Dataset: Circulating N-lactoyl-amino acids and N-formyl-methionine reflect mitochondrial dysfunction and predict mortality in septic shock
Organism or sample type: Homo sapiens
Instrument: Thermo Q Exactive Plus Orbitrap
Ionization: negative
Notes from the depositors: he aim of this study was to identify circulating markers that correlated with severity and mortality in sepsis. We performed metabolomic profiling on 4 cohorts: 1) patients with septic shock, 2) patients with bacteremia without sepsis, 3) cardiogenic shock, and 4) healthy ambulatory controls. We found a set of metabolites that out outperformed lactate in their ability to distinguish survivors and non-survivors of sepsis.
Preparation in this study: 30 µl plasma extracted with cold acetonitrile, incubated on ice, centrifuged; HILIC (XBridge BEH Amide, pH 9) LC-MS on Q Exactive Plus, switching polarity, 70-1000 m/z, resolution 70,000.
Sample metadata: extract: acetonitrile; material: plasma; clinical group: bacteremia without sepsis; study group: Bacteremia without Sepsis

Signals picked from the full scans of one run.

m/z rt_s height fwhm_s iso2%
175.061 152 8.4e5 13 -
145.051 152 5.3e5 11 -
258.044 152 4.7e5 12 -
195.066 152 4.3e5 11 -
452.278 152 4.2e5 21 -
157.050 152 3.7e5 16 -
145.014 152 3.2e5 17 -
181.051 152 3.2e5 26 -
166.051 152 2.9e5 15 -
469.226 152 2.2e5 8 -
167.035 152 1.7e5 22 -
122.976 152 1.7e5 34 -
293.034 152 1.7e5 9 -
232.979 152 1.3e5 5 -
219.124 152 1.2e5 21 -
287.088 152 9.5e4 11 -
139.040 152 9.2e4 16 -
427.179 152 8.9e4 8 -
153.056 152 8.7e4 9 -
263.077 152 7.7e4 19 -
319.073 152 7.6e4 10 -
122.036 152 7.1e4 7 -
161.969 152 6.7e4 12 -
158.993 152 6.5e4 18 -
225.052 152 6.4e4 8 -
168.066 152 6.3e4 16 -
353.073 152 6.0e4 6 -
510.253 152 4.9e4 8 -
287.612 153 1.1e6 10 -
197.082 153 9.7e5 15 -
133.050 153 9.5e5 4 -
175.097 153 5.6e5 8 -
71.050 153 3.9e5 17 -
196.994 153 3.1e5 11 -
227.067 153 2.7e5 10 -
255.631 153 2.3e5 7 -
296.617 153 2.2e5 10 -
166.039 153 2.1e5 8 -
184.000 153 2.0e5 10 -
176.984 153 1.9e5 13 -
95.980 153 1.7e5 12 -
149.082 153 1.7e5 8 -
173.957 153 1.7e5 12 -
197.118 153 1.6e5 10 -
314.143 153 1.5e5 11 -
335.223 153 1.4e5 11 -
497.225 153 1.4e5 8 -
169.123 153 1.2e5 23 -
450.263 153 1.1e5 16 -
225.077 153 1.1e5 17 -
187.097 153 1.1e5 18 -
415.180 153 1.1e5 12 -
175.984 153 1.0e5 13 -
657.332 153 8.6e4 14 -
337.119 153 8.5e4 21 -
309.207 153 8.5e4 11 -
229.144 153 8.0e4 7 -
112.040 153 7.2e4 16 -
528.298 153 6.9e4 6 -
245.030 153 6.7e4 11 -
471.242 153 6.3e4 10 -
223.020 153 6.2e4 16 -
297.171 153 5.9e4 10 -
176.072 153 5.7e4 6 -
236.971 153 5.7e4 19 -
277.156 153 5.7e4 6 -
395.207 153 5.6e4 6 -
219.034 153 5.3e4 8 -
119.017 154 1.1e6 13 -
328.162 154 1.1e6 8 -
192.067 154 7.8e5 14 -
343.140 154 6.4e5 12 -
103.015 154 6.2e5 8 -
283.264 154 5.2e5 12 -
213.086 154 4.6e5 8 -
76.970 154 4.5e5 11 -
207.086 154 4.2e5 10 -
254.623 154 3.6e5 8 -
199.098 154 3.2e5 15 -
293.176 154 2.7e5 14 -
281.248 154 2.7e5 12 -
88.004 154 2.7e5 11 -
152.071 154 2.4e5 12 -
154.947 154 2.3e5 11 -
117.929 154 2.2e5 14 -
465.322 154 2.1e5 7 -
181.087 154 2.1e5 10 -
513.276 154 2.1e5 12 -
498.290 154 2.1e5 11 -
139.007 154 1.8e5 16 -
330.114 154 1.7e5 7 -
108.022 154 1.6e5 15 -
232.925 154 1.6e5 8 -
138.020 154 1.6e5 12 -
161.082 154 1.4e5 18 -
319.140 154 1.4e5 10 -
220.976 154 1.3e5 12 -
123.045 154 1.2e5 18 -
190.051 154 1.1e5 11 -
174.955 154 1.1e5 10 -
656.273 154 1.1e5 12 -
202.054 154 1.1e5 10 -
358.087 154 1.0e5 11 -
234.077 154 9.0e4 6 -
559.251 154 8.9e4 10 -
307.109 154 8.9e4 7 -
100.988 154 8.8e4 16 -
140.010 154 7.6e4 13 -
328.997 154 7.3e4 11 -
180.067 154 7.1e4 13 -
601.231 154 6.8e4 13 -
113.061 154 6.8e4 41 -
552.240 154 6.3e4 10 -
156.001 154 6.0e4 79 -
227.092 154 5.2e4 13 -
253.217 154 5.0e4 7 -
157.087 155 5.2e5 11 -
183.102 155 5.1e5 11 -
127.999 155 4.7e5 16 -
226.054 155 4.3e5 12 -
295.111 155 4.3e5 11 -
389.091 155 4.1e5 13 -
481.281 155 3.6e5 13 -
479.265 155 3.6e5 11 -
596.287 155 3.4e5 14 -
265.108 155 2.8e5 10 -
341.124 155 2.7e5 11 -
189.113 155 2.0e5 12 -
493.244 155 2.0e5 13 -
275.104 155 1.8e5 13 -
512.268 155 1.7e5 11 -
499.291 155 1.7e5 13 -
159.066 155 1.7e5 13 -
413.179 155 1.5e5 11 -
351.218 155 1.4e5 11 -
175.007 155 1.4e5 8 -
410.083 155 1.4e5 6 -
79.957 155 1.4e5 7 -
319.191 155 1.3e5 13 -
195.114 155 1.2e5 13 -
187.061 155 1.1e5 11 -
230.049 155 1.1e5 12 -
115.944 155 1.1e5 12 -
572.325 155 1.1e5 12 -
128.573 155 1.0e5 10 -
182.032 155 1.0e5 16 -
325.129 155 9.9e4 8 -
285.207 155 9.6e4 16 -
465.249 155 9.6e4 10 -
193.050 155 9.0e4 11 -
162.023 155 8.9e4 14 -
326.998 155 8.8e4 12 -
483.297 155 8.6e4 14 -
199.007 155 8.3e4 17 -
197.093 155 7.9e4 14 -
112.079 155 7.8e4 11 -
269.139 155 7.6e4 10 -
82.796 155 7.4e4 8 -
413.164 155 6.7e4 10 -
347.186 155 6.3e4 22 -
193.087 155 6.3e4 16 -
477.214 155 6.0e4 29 -
253.108 155 5.9e4 11 -
201.077 155 5.9e4 12 -
352.104 155 5.9e4 19 -
167.108 155 5.9e4 15 -
153.092 155 5.3e4 11 -
558.248 155 5.2e4 19 -
186.077 155 5.0e4 19 -
315.135 155 5.0e4 7 -
595.386 155 4.9e4 21 -
202.108 156 8.2e5 12 -
218.030 156 6.0e5 16 -
203.129 156 5.3e5 11 -
263.150 156 5.1e5 10 18
209.045 156 2.6e5 14 -
131.035 156 2.3e5 19 -
259.028 156 1.7e5 27 -
179.035 156 1.6e5 13 -
106.059 156 1.4e5 12 -
465.234 156 1.3e5 6 -
181.009 156 1.2e5 15 -
169.087 156 1.1e5 12 -
477.249 156 1.1e5 14 -
200.986 156 1.0e5 14 -
283.191 156 9.8e4 14 -
247.082 156 9.2e4 16 -
120.016 156 9.0e4 14 -
254.961 156 8.4e4 11 -
413.218 156 8.3e4 15 -
116.035 156 7.9e4 17 -
491.229 156 6.7e4 8 -
314.097 156 6.5e4 11 -
176.056 158 4.2e5 10 -
180.034 158 3.5e5 12 -
529.251 158 2.7e5 10 -
530.310 158 2.2e5 13 -
179.071 158 2.1e5 10 -
99.007 158 1.7e5 21 -
173.045 158 1.7e5 19 -
